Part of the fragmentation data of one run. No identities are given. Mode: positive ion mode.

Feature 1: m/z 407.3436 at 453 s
	86.0985; 5
	98.9841; 4
	125.0020; 14
	125.9996; 5
	184.0745; 100
	185.0762; 4
	262.2505; 12
	264.2162; 5
	264.2685; 52
	265.2741; 8

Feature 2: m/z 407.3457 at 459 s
	86.0990; 5
	111.0717; 3
	125.0001; 9
	184.0736; 100
	185.0772; 7
	186.0783; 3
	262.2538; 11
	263.2613; 3
	264.2697; 33
	265.2742; 11

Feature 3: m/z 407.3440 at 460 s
	79.0547; 3
	86.0956; 3
	95.0859; 5
	125.0018; 12
	184.0736; 100
	185.0783; 10
	262.2499; 10
	263.2531; 3
	264.2684; 37
	265.2752; 9

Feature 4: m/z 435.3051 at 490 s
	102.0887; 7
	169.0256; 6
	171.0355; 6
	183.0672; 6
	184.0739; 100
	199.0614; 9
	224.1053; 6
	263.2548; 6
	264.2663; 17
	274.0027; 11

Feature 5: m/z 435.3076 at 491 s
	98.9868; 8
	125.0003; 16
	184.0280; 8
	184.0721; 100
	185.0730; 9
	198.0455; 8
	214.9471; 10
	264.2702; 41
	265.2765; 7
	339.2288; 7

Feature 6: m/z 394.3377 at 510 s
	86.0991; 7
	124.9958; 14
	184.0736; 100
	185.0794; 21
	189.0024; 7
	203.0186; 6
	236.2327; 9
	262.2112; 5
	264.2684; 56
	265.2682; 16

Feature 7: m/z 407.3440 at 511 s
	86.0963; 10
	124.9981; 13
	184.0728; 100
	185.0743; 4
	262.2512; 8
	264.2692; 52
	265.2701; 6

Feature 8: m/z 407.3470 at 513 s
	125.0000; 8
	184.0739; 100
	185.0765; 5
	262.2555; 4
	264.2689; 45
	265.2744; 13

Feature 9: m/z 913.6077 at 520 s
	184.0724; 24
	265.9987; 10
	266.9938; 27
	268.0050; 14
	283.9992; 100
	285.0007; 20
	285.9970; 14
	305.9801; 35
	390.3697; 10
	630.6139; 11

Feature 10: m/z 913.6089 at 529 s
	184.0733; 26
	264.2688; 10
	265.9918; 9
	266.9944; 18
	267.9956; 7
	283.9977; 100
	285.0012; 21
	305.9790; 40
	306.9812; 14
	630.6299; 14

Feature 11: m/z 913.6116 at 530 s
	184.0748; 18
	264.2635; 8
	266.9996; 32
	268.0012; 10
	283.9994; 100
	285.0014; 13
	305.9789; 41
	306.9808; 16
	310.0151; 9
	630.6169; 12

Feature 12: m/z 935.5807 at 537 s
	104.1030; 4
	146.9825; 4
	184.0683; 9
	206.0576; 10
	266.9964; 4
	289.9854; 6
	303.9908; 10
	305.9799; 100
	306.9783; 17
	307.9810; 10

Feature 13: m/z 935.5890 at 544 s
	184.0741; 14
	206.0562; 13
	289.9860; 5
	305.9783; 100
	306.9830; 12
	307.9800; 4
	635.8994; 4
	655.5305; 4
	758.5876; 5
	935.5920; 11

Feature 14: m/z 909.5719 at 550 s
	184.0739; 17
	206.0585; 5
	264.2684; 5
	283.0238; 8
	283.9984; 24
	303.9807; 10
	305.8885; 5
	305.9802; 100
	306.9798; 15
	909.5829; 12

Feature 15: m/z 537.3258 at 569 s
	253.0442; 94
	254.0437; 19
	281.3008; 11
	282.2803; 66
	299.3035; 15
	309.1042; 100
	310.1099; 14
	365.1676; 77
	366.1707; 24
	421.2296; 11

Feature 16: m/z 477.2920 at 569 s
	147.1151; 8
	171.0117; 3
	253.0420; 100
	254.0434; 13
	271.0552; 8
	309.1054; 42
	310.1078; 7
	327.1261; 3
	365.1685; 23
	366.1667; 5

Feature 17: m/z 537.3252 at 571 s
	253.0423; 100
	254.0446; 16
	282.2823; 57
	283.2864; 17
	309.1052; 82
	310.1099; 26
	365.1687; 78
	366.1683; 19
	421.2189; 9
	499.2703; 11

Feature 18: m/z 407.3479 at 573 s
	95.0893; 3
	104.1033; 2
	125.0011; 10
	184.0737; 100
	185.0760; 7
	186.0757; 5
	213.1329; 2
	262.2489; 5
	264.2699; 41
	265.2751; 3

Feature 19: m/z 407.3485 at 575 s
	125.0018; 10
	184.0361; 2
	184.0734; 100
	185.0823; 5
	262.2537; 8
	263.2579; 3
	264.2682; 26
	265.2705; 7
	278.2778; 2
	405.2613; 3

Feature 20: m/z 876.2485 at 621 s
	167.0571; 37
	225.0441; 22
	239.0944; 55
	299.0634; 68
	300.0628; 27
	355.0700; 100
	356.0738; 26
	359.0283; 38
	415.0403; 20
	418.9937; 17

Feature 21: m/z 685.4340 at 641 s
	685.4355; 100

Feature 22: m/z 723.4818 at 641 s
	439.1953; 9
	495.2619; 44
	496.2678; 12
	551.3310; 33
	552.3260; 13
	607.3922; 28
	608.3932; 10
	663.4575; 9
	685.4390; 100
	686.4412; 20

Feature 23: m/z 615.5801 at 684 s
	559.5281; 2
	615.5782; 100

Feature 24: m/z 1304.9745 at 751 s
	622.0264; 6
	683.9529; 21
	685.9519; 9
	701.9608; 100
	702.9630; 16
	703.9611; 54
	704.9648; 5
	711.9603; 13
	724.9793; 6
	1304.9661; 19

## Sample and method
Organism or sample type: Homo sapiens
Acquired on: maXis
Study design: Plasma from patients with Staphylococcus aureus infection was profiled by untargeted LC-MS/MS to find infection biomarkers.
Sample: material: plasma
Data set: S aureus infection biomarkers
Repository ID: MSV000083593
